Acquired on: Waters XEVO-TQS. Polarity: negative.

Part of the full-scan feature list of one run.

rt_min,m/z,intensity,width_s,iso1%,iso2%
2.79,175.029,2.7e6,45,-,-
2.79,132.966,2.6e6,40,-,-
2.79,200.894,2.5e6,13,-,-
2.79,168.947,2.5e6,42,-,-
2.79,133.030,2.1e6,32,-,-
2.79,498.759,1.5e6,16,-,-
2.79,193.915,1.3e6,32,-,-
2.83,195.260,1.1e7,24,-,-
2.83,199.421,1.1e7,21,-,-
2.83,178.614,1.0e7,58,-,-
2.83,199.293,9.8e6,16,-,-
2.83,195.196,9.3e6,13,-,-
2.83,201.726,7.3e6,16,-,-
2.83,197.180,7.1e6,21,-,-
2.83,196.220,7.1e6,24,-,-
2.83,149.996,5.9e6,13,-,-
2.83,201.982,5.9e6,18,-,-
2.83,150.060,5.4e6,13,-,-
2.83,149.740,5.4e6,13,-,-
2.83,150.765,5.2e6,34,-,-
2.83,149.548,4.7e6,11,-,-
2.83,201.790,4.6e6,18,-,-
2.83,201.534,4.5e6,18,-,-
2.83,200.189,4.2e6,21,-,-
2.83,202.046,3.8e6,16,-,-
2.83,180.023,3.0e6,24,-,-
2.83,450.750,3.0e6,79,-,-
2.83,171.188,2.9e6,42,-,-
2.83,125.796,2.7e6,45,-,-
2.83,125.668,2.5e6,82,-,-
2.83,174.517,2.5e6,32,-,-
2.83,123.427,2.5e6,29,-,-
2.83,284.118,2.3e6,24,-,-
2.83,201.214,1.9e6,18,-,-
2.87,200.125,1.0e7,18,-,-
2.87,150.957,8.8e6,21,-,-
2.87,151.085,8.8e6,26,-,-
2.87,151.021,7.8e6,47,-,-
2.87,150.701,7.2e6,32,-,-
2.87,282.966,6.8e6,47,-,-
2.87,149.932,6.7e6,13,-,-
2.87,150.829,6.3e6,32,-,-
2.87,283.030,6.3e6,82,-,-
2.87,150.893,6.2e6,34,-,-
2.87,478.083,6.1e6,71,-,-
2.87,151.213,6.0e6,37,-,-
2.87,151.277,5.8e6,40,-,-
2.87,201.854,5.2e6,18,-,-
2.87,178.486,5.2e6,116,-,-
2.87,201.918,5.1e6,18,-,-
2.87,150.125,5.1e6,13,-,-
2.87,150.253,4.7e6,13,-,-
2.87,150.637,4.4e6,37,-,-
2.87,150.573,4.3e6,34,-,-
2.87,219.972,3.9e6,16,-,-
2.87,126.052,3.8e6,18,-,-
2.87,150.317,3.6e6,11,-,-
2.87,283.606,3.6e6,32,-,-
2.87,150.509,3.5e6,34,-,-
2.87,124.003,3.5e6,61,-,-
2.87,151.341,3.1e6,45,-,-
2.87,201.278,3.0e6,29,-,-
2.87,179.959,2.9e6,45,-,-
2.87,123.939,2.9e6,61,-,-
2.87,201.598,2.8e6,21,-,-
2.87,123.683,2.7e6,58,-,-
2.87,180.087,2.6e6,61,-,-
2.87,150.445,2.5e6,40,-,-
2.87,256.398,2.4e6,53,-,-
2.87,193.851,1.9e6,18,-,-
2.87,123.363,1.5e6,18,-,-
2.92,149.804,7.2e6,13,-,-
2.92,282.774,4.9e6,105,-,-
2.92,219.843,4.2e6,16,-,-
2.92,123.811,4.1e6,26,-,-
2.92,219.715,4.0e6,16,-,-
2.92,179.895,3.3e6,26,-,-
2.92,283.734,3.3e6,11,-,-
2.92,180.151,3.2e6,21,-,-
2.92,123.747,3.1e6,58,-,-
2.92,179.511,3.0e6,37,-,-
2.92,479.491,2.9e6,26,-,-
2.92,125.924,2.8e6,37,-,-
2.92,123.619,2.7e6,61,-,-
2.92,196.284,2.6e6,13,-,-
2.92,174.965,2.5e6,45,-,-
2.92,179.639,2.4e6,29,-,-
2.92,125.412,1.5e6,26,-,-
2.96,257.807,1.1e7,16,-,-
2.96,179.254,1.1e7,97,-,-
2.96,255.694,1.0e7,16,-,-
2.96,256.014,1.0e7,16,-,-
2.96,257.679,1.0e7,16,-,-
2.96,257.551,9.5e6,16,-,-
2.96,257.615,9.5e6,16,-,-
2.96,257.935,9.1e6,16,-,-
2.96,255.950,9.1e6,16,-,-
2.96,257.999,9.1e6,11,-,-
2.96,257.871,8.8e6,16,-,-
2.96,257.487,8.5e6,16,-,-
2.96,257.359,8.3e6,13,-,-
2.96,257.423,8.2e6,16,-,-
2.96,257.295,6.0e6,16,-,-
2.96,258.127,5.8e6,16,-,-
2.96,258.191,4.7e6,11,-,-
2.96,257.231,4.6e6,26,-,-
2.96,219.779,4.4e6,16,-,-
2.96,261.840,4.2e6,13,-,-
2.96,219.907,4.2e6,16,-,-
2.96,259.855,4.1e6,32,-,-
2.96,171.060,4.1e6,47,-,-
2.96,124.067,3.8e6,61,-,-
2.96,261.584,3.6e6,11,-,-
2.96,259.663,3.4e6,11,-,-
2.96,219.651,3.3e6,24,-,-
2.96,201.470,3.1e6,16,-,-
2.96,256.334,3.0e6,37,-,-
2.96,116.897,3.0e6,126,-,-
2.96,220.100,3.0e6,21,-,-
2.96,219.587,2.9e6,26,-,-
2.96,262.096,2.8e6,13,-,-
2.96,257.167,2.7e6,18,-,-
2.96,123.555,2.7e6,50,-,-
2.96,261.776,2.7e6,16,-,-
2.96,261.904,2.6e6,16,-,-
2.96,220.164,2.6e6,13,-,-
2.96,179.831,2.5e6,32,-,-
2.96,499.015,2.2e6,37,-,-
2.96,179.703,2.1e6,34,-,-
2.96,253.326,2.0e6,13,-,-
2.96,164.337,2.0e6,37,-,-
2.96,284.246,1.9e6,87,-,-
2.96,479.363,1.5e6,26,-,-
2.96,173.236,1.5e6,21,-,-
3.00,257.743,1.1e7,13,-,-
3.00,216.771,1.0e7,47,-,-
3.00,258.063,8.8e6,13,-,-
3.00,256.078,7.3e6,21,-,-
3.00,282.838,6.9e6,95,-,-
3.00,256.142,5.8e6,18,-,-
3.00,170.868,5.5e6,37,-,-
3.00,256.206,5.1e6,18,-,-
3.00,259.535,5.1e6,18,-,-
3.00,259.471,4.8e6,13,-,-
3.00,170.996,4.8e6,32,-,-
3.00,259.983,4.6e6,26,-,-
3.00,261.648,4.4e6,13,-,-
3.00,172.660,4.4e6,32,-,-
3.00,259.791,4.3e6,11,-,-
3.00,260.111,4.3e6,11,-,-
3.00,259.919,3.6e6,24,-,-
3.00,259.407,3.4e6,13,-,-
3.00,479.235,3.3e6,42,-,-
3.00,126.116,3.0e6,34,-,-
3.00,174.837,2.7e6,42,-,-
3.00,252.877,2.4e6,32,-,-
3.00,261.968,2.4e6,11,-,-
3.00,262.032,2.4e6,13,-,-
3.00,125.540,1.9e6,45,-,-
3.05,178.550,1.0e7,53,-,-
3.05,141.033,7.5e6,42,-,-
3.05,168.819,4.2e6,13,-,-
3.05,451.262,3.4e6,40,-,-
3.05,173.172,2.3e6,50,-,-
3.05,179.575,2.3e6,21,-,-
3.05,201.086,2.2e6,18,-,-
3.05,284.310,2.1e6,21,-,-
3.05,146.539,2.0e6,24,-,-
3.09,282.710,6.1e6,47,-,-
3.09,151.149,5.9e6,37,-,-
3.09,140.777,5.6e6,45,-,-
3.09,478.403,4.2e6,105,-,-
3.09,168.883,3.8e6,21,-,-
3.09,168.691,3.7e6,21,-,-
3.09,123.875,3.0e6,66,-,-
3.09,168.499,2.8e6,16,-,-
3.09,141.353,2.3e6,53,-,-
3.09,169.075,2.2e6,13,-,-
3.09,179.767,2.2e6,47,-,-
3.09,169.011,2.1e6,45,-,-
3.09,120.674,1.2e6,16,-,-
3.14,178.678,1.1e7,97,-,-
3.14,140.969,6.8e6,47,-,-
3.14,283.478,5.8e6,16,-,-
3.14,140.585,4.8e6,21,-,-
3.14,141.225,3.6e6,55,-,-
3.14,146.859,3.5e6,69,-,-
3.14,125.732,3.2e6,55,-,-
3.14,147.051,3.0e6,26,-,-
3.14,168.435,3.0e6,37,-,-
3.14,140.457,1.9e6,34,-,-
3.14,232.967,1.8e6,34,-,-
3.14,200.958,1.2e6,24,-,-
3.18,283.094,6.8e6,90,-,-
3.18,283.158,6.8e6,90,-,-
3.18,283.414,6.4e6,45,-,-
3.18,141.161,5.3e6,58,-,-
3.18,146.667,2.6e6,29,-,-
3.18,256.462,2.4e6,26,-,-
3.18,146.731,2.4e6,29,-,-
